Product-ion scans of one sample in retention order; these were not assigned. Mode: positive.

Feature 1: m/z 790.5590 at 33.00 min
**dominant** 184.072,277.178,617.473
**intermediate** 137.059,185.076,231.172,249.183,320.220,605.547,649.499
**minor** 95.085,109.101,111.043,124.999,135.116,186.076,195.001,203.178,221.188,241.157,267.267,295.189,310.307,311.255,341.303,351.215,405.198,740.485

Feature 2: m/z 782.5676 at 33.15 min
**dominant** 183.934,364.183,419.312,544.283,641.512,723.396,764.502
**intermediate** 365.249,393.254,401.220,422.334,599.480,724.505,765.351
**minor** 319.125,387.395,390.316,417.424,418.143,455.105,524.390,526.377,542.352,587.623,589.073,597.479,684.762,746.501

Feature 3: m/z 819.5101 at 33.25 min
**dominant** 184.072,337.272
**intermediate** 185.076,311.233,385.270,819.509
**minor** 107.085,120.965,121.101,123.116,124.999,157.802,159.121,163.847,269.224,271.758,280.861,293.225,399.184,476.378,573.469,636.454,647.504,678.502,678.534,683.650,778.751,801.473

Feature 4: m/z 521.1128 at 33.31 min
**dominant** 281.089,502.579,503.365
**intermediate** 184.052,223.172,297.035,299.118,307.287,314.380,366.426,391.420,461.304,462.699,464.365,476.301,490.783,504.344,505.329
**minor** 139.068,185.031,187.083,421.434,423.703,445.314,463.433,477.225,478.239,479.374

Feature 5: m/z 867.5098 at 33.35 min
**dominant** 385.198,849.465
**intermediate** 311.244,386.348,481.268,482.284,483.222,505.422,506.189,507.263,682.689,695.435,713.658,769.571,775.462,782.627,808.559,809.481,850.499
**minor** 293.181,479.316,581.267,603.356,621.461,664.463,667.123,811.528,831.460

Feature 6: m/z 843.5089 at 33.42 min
**dominant** 183.976,385.245,458.261,459.271,505.246,506.242,507.309,658.611,825.499
**intermediate** 361.213,408.253,409.296,457.007,473.324,478.282,487.319,489.178,502.312,655.686,657.710,671.659,689.511,769.554,783.542,784.476,787.483,799.206,807.461

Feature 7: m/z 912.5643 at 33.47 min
**dominant** 385.271,509.200,510.203,527.210,528.213,838.428
**intermediate** 124.937,176.991,184.072,198.973,373.210,583.238,584.240
**minor** 91.054,93.069,95.085,105.069,117.069,119.085,131.084,142.947,145.100,374.212,561.251,562.255

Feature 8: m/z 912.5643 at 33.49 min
**dominant** 385.219
**intermediate** 509.226,510.205,838.394,867.460
**minor** 385.853,511.267,527.197,528.361,695.609,831.668,839.519,849.527,894.599

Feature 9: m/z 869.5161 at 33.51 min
**dominant** 385.270,386.275,387.252,684.630,697.617,851.506
**intermediate** 184.026,312.159,384.336,484.460,485.324,505.339,568.775,622.272,652.360,662.724,683.533,753.552,771.574,777.460,782.677,784.726,794.873,809.388,810.512,826.425,833.549,852.598

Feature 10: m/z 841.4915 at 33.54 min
**dominant** 120.965,184.072,337.272,385.271,407.253,457.230,505.229
**intermediate** 185.075,195.001,351.216,359.253,439.211,487.207
**minor** 91.054,93.070,95.085,105.069,109.100,119.085,121.101,124.999,133.100,135.117,147.116,161.131,176.991,425.262,841.492

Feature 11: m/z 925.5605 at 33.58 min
**dominant** 541.320,907.670
**intermediate** 385.309,437.293,522.233,523.178,604.612,740.698,864.662,865.536,908.599
**minor** 409.338,445.167,519.035,540.452,623.769,666.449,731.420,735.689,753.697,782.657,836.567,837.350,851.308,863.757,869.410,905.406,911.596

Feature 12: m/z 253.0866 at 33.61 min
**dominant** 138.077,196.128,235.111,236.119
**intermediate** 59.022,178.163,193.128,194.148,195.011,207.163,210.994
**minor** 99.098,111.075,121.078,139.048,147.121,151.025,154.049,155.092,156.073,156.991,168.931,178.988,196.934,217.179,221.280,225.139,236.826

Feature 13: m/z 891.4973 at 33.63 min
**dominant** 505.222,506.214,507.212,873.486
**intermediate** 407.215,408.230,409.192,488.201,489.275
**minor** 351.205,352.268,353.241,385.332,386.319,387.364,487.282,579.351,580.342,581.332,835.576,845.336,874.474

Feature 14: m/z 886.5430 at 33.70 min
**dominant** 485.246,509.185,701.552,812.379,827.469,868.725
**intermediate** 399.356,481.407,510.049,527.221,610.425,625.653,626.548,665.743,669.720,703.592,741.577,758.491,759.685,763.544,795.320,813.428,826.722,850.515,854.540,856.338,869.646,874.541

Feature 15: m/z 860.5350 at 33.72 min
**dominant** 184.072,207.996,677.508
**intermediate** 120.966,505.191,509.194,675.523,773.510,801.492
**minor** 95.089,119.146,129.169,147.001,185.074,275.116,433.012,484.323,607.180

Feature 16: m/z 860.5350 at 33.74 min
**dominant** 675.639,801.495,842.546
**intermediate** 184.053,207.969,504.367,505.282,506.305,507.242,510.310,653.472,677.611,719.593,773.506,786.382,800.817,802.582,816.620
**minor** 350.273,475.685,503.213,541.439,576.183,702.607,774.669,803.607,822.689,843.674

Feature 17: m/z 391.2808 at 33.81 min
**dominant** 113.064,148.937,279.091
**intermediate** 166.954,247.095,260.993,275.061,373.330
**minor** 251.065,331.226

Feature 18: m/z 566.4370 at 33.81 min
**dominant** 104.106,184.072
**intermediate** 548.398
**minor** 120.984,120.987,213.094,214.028,244.780,328.686,342.184,345.674,383.372,532.601,551.341

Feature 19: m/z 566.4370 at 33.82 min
**dominant** 369.299,548.377
**intermediate** 184.015,371.145,372.069,463.284,521.390,549.448,566.441
**minor** 124.986,223.083,370.401,374.150,376.214,408.348,425.385,437.461,449.306,467.324,477.102,479.189,503.531,506.348,507.323,518.967,523.114,524.516,557.528

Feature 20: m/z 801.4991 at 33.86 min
**dominant** 337.204,385.187,783.481
**intermediate** 183.969,185.034,293.165,311.242,465.332,573.560,629.370,647.537,660.592,661.535,677.608,709.483,727.531,742.686,784.473
**minor** 269.186,473.293,616.642,639.391,642.698,685.426,710.455,719.393,728.521,758.478

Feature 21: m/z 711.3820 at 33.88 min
**dominant** 198.979,239.224,587.544,626.529,651.370,653.344,675.428,693.563
**intermediate** 283.074,285.162,319.724,325.969,371.287,431.200,545.671,551.461,552.588,555.404,581.307,593.456,599.442,611.362,639.577,645.343,657.503,666.909,677.290,694.564

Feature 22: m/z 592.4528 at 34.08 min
**dominant** 104.106,184.072
**intermediate** 574.416
**minor** 95.919,102.126,104.991,124.999,128.954,177.011,255.805,282.763,317.807,320.234,429.040,442.879

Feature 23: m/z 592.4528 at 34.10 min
**dominant** 574.411
**intermediate** 184.055,309.263,395.324,505.408,532.568,534.349,549.225,556.922,575.352
**minor** 236.098,283.003,311.127,388.229,402.355,481.328,494.423,503.407,529.668,531.862,533.362,539.711,547.209,548.273,560.333,561.313,562.047,577.090

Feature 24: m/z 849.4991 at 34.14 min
**dominant** 385.262,831.521
**intermediate** 269.275,293.228,311.213,367.353,387.394,465.355,621.567,695.606,708.558,757.550,775.525,789.569,790.574
**minor** 184.010,309.199,383.402,551.694,561.549,664.628,677.491,696.477,763.624,786.723,793.544,821.381,832.663

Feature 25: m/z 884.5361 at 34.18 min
**dominant** 184.054,699.582,797.533,825.630,834.653,848.665,866.549,884.547
**intermediate** 285.263,419.328,501.187,530.208,582.403,600.606,635.617,658.961,756.272,761.757,783.537,798.561,804.078,811.303,824.629,826.423,840.680,849.545,855.553,867.822

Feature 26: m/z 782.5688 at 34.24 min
**dominant** 183.963,364.191,419.214,641.522,723.464,764.488
**intermediate** 327.189,401.198
**minor** 211.055,213.111,221.074,225.190,266.202,309.198,383.295,420.325,455.180,524.267,526.257,542.308,544.376,597.574,599.551,722.541,724.601,739.360,746.620,765.404

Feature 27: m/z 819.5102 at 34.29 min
**dominant** 184.072,337.271
**intermediate** 185.075,311.234,385.271,647.497,819.517
**minor** 95.085,121.100,135.116,159.116,169.137,188.138,221.989,225.938,262.945,263.160,293.225,317.815,721.538,748.591,778.340,801.466

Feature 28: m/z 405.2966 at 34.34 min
**dominant** 141.055,148.973,247.052,260.952,275.087,289.224,387.328
**intermediate** 127.141,211.133,265.173,307.244,345.059,360.259,388.248
**minor** 233.118,262.925,267.282,279.106,285.150,290.064,293.132,309.769,342.038,346.248,347.087,348.760,359.107,362.044

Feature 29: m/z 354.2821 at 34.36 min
**dominant** 103.049,175.010,337.262
**intermediate** 336.201
**minor** 119.048,163.150,211.027,266.890,283.250,295.160,309.230

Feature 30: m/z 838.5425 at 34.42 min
**dominant** 653.524,820.558
**intermediate** 183.981,461.218,620.453,779.595
**minor** 385.220,485.230,494.307,509.356,510.282,602.468,621.519,651.590,654.489,655.648,660.532,662.062,697.611,722.544,756.650,764.469,777.438,778.565,780.590,782.560,795.471,821.290

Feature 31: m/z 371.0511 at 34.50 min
**dominant** 328.954,353.038
**intermediate** 128.978,146.974,194.983,241.121,259.114,294.995,311.073,355.026
**minor** 116.908,161.047,161.999,202.996,223.103,234.829,253.012,258.250,269.064,283.306,286.993,312.130,313.017,325.172,326.240,328.174,329.936,353.870

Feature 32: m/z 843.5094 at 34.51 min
**dominant** 184.072
**intermediate** 120.965,129.054,185.075,311.234,337.270,338.276,361.272,385.270,386.274,407.250,408.256,458.232,489.208,506.231,507.230,671.498,843.508
**minor** 119.084,269.226,293.223,339.276,387.274,409.262,459.238,488.210,505.224,597.468

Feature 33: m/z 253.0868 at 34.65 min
**dominant** 138.102,196.130,211.019,235.184,236.206
**intermediate** 178.176,193.208,195.076,217.191
**minor** 123.136,137.163,139.158,152.172,154.105,156.137,163.075,165.114,175.029,177.139,179.072,180.189,182.118,189.128,194.142,197.018,210.052,221.213,225.215

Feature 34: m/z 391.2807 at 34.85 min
**dominant** 113.041,148.963,279.066
**intermediate** 166.885,260.990,373.252
**minor** 251.111,259.842,313.247,332.145,333.111,357.167,374.142

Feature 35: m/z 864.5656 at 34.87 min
**dominant** 184.072,337.271,385.271,461.201,462.204,479.210,480.213,509.200,510.203,527.210,528.214,790.429
**intermediate** 95.085,124.937,176.991,207.996,373.209,681.489
**minor** 93.069,119.085,121.100

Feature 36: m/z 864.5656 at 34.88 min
**dominant** 337.194,385.210,510.156
**intermediate** 461.112,462.172,509.154,790.388,801.512,819.514,846.582
**minor** 293.104,338.045,361.236,386.181,463.253,480.249,511.218,527.214,528.290,647.559,679.584,783.490,789.439,804.714,805.539,847.486

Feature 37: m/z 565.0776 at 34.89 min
**dominant** 104.106,184.072,195.035
**intermediate** 105.110,116.967,310.994,329.004,353.043,371.052
**minor** 99.045,114.153,124.999,130.938,133.020,133.098,159.866,161.030,184.922,188.135,235.928,419.754,424.386,434.404,517.574

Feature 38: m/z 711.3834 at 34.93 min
**dominant** 587.461,635.201,653.378,666.558,693.509
**intermediate** 169.105,186.036,272.149,285.168,291.048,307.279,359.129,371.365,375.089,432.972,475.283,498.463,501.479,523.575,593.634,609.563,622.047,626.881,648.470,651.378,652.340,691.724,695.316

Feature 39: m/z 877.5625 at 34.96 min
**dominant** 493.311,541.225,859.601
**intermediate** 337.200,475.251,523.167,571.576,572.516,575.409,577.435,578.506,585.585,594.444,604.689,617.589,691.339,692.598,693.699,728.340,736.808,778.408,789.385,817.509,819.496,832.881,841.426,847.420,864.426

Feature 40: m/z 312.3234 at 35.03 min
**dominant** 267.211,270.220,294.245,295.335
**intermediate** 109.089,121.980,125.067,149.185,152.079,155.111,183.119,200.195,213.092,214.173,219.175,238.987,240.070,249.207,252.111,252.986,254.183,257.109,263.310,268.329,276.157,277.172,280.264,284.174

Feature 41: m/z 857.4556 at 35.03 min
**dominant** 455.184,473.194,503.183
**intermediate** 184.072,367.191
**minor** 185.075,210.966,319.193,337.270,375.248,423.249,479.183

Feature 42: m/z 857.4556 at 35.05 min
**dominant** 503.183
**intermediate** 455.168,521.255,672.646
**minor** 367.247,473.211,504.091,505.306,671.845,839.654,857.447

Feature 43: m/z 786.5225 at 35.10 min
**dominant** 184.027
**intermediate** 422.323,423.362,601.602,615.547,645.477,727.600,768.623
**minor** 185.151,399.272,421.429,439.311,450.399,475.474,504.307,522.405,524.688,608.971,643.327,663.555,665.765,689.699,700.623,726.994,728.522,743.373,754.500,769.550

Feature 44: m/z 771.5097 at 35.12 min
**dominant** 184.072,599.496
**intermediate** 98.984,185.076,337.272,543.466,588.466,668.516,673.520
**minor** 146.980,222.818,327.263,352.753,352.825,426.033,531.954

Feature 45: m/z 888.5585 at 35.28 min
**dominant** 361.264,385.228,485.212,486.234,505.247,509.125,510.207,511.184,703.555,717.506,722.433,726.561,801.565,814.517,815.516,825.364,828.589,829.400,843.612,852.428,870.749,871.401
**intermediate** 501.238,580.395,632.177,711.583,830.508,868.607

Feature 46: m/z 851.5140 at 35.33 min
**dominant** 184.072,286.989,385.270,851.522
**intermediate** 121.100,155.009,159.115,185.076,269.222,293.225,295.239,311.234,387.287,697.508,764.422
**minor** 129.054,131.085,145.100,147.117,167.827,171.117,185.129,211.147,220.238,313.249,329.249,461.195,465.236

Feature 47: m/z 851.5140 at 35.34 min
**dominant** 293.220,385.254,387.193,777.448,833.483
**intermediate** 184.059,287.018,311.220,357.312,389.402,435.227,465.264,467.293,578.604,591.547,613.376,621.311,623.355,666.542,697.659,759.569,763.468,764.482,791.610,792.714,795.359,807.528,834.568

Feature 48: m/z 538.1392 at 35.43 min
**dominant** 505.117,520.973
**intermediate** 281.073,283.018,397.379
**minor** 184.025,281.914,296.975,421.217,432.325,492.685,493.460,502.247,506.136,521.853

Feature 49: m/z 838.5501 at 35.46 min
**dominant** 653.563
**intermediate** 184.089,483.188,485.219,621.518,779.599,820.460
**minor** 461.260,463.152,481.203,509.280,511.218,603.588,644.490,651.735,654.557,662.663,697.673,740.653,751.520,756.560,764.538,765.644,778.618,780.553,785.168,795.510,802.601

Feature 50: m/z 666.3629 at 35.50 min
**dominant** 509.181,621.305
**intermediate** 223.050,271.203,279.112,335.175,433.151,453.120,565.244
**minor** 213.162,215.141,243.173

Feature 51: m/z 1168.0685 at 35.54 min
**dominant** 576.088,604.062,704.048
**intermediate** 676.025,1150.048,1151.103
**minor** 676.848,705.013,1139.780

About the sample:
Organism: Mus musculus
Sample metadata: material: lung; strain: C57BL/6J; method: LC-MS/MS lipidomics, HSS T3 column, Velos Orbitrap, positive mode
Study: Lipidomics reveals dramatic lipid compositional changes in the maturing postnatal lung
Keywords: lipidomics, metabolomics, lung, development, proteomics
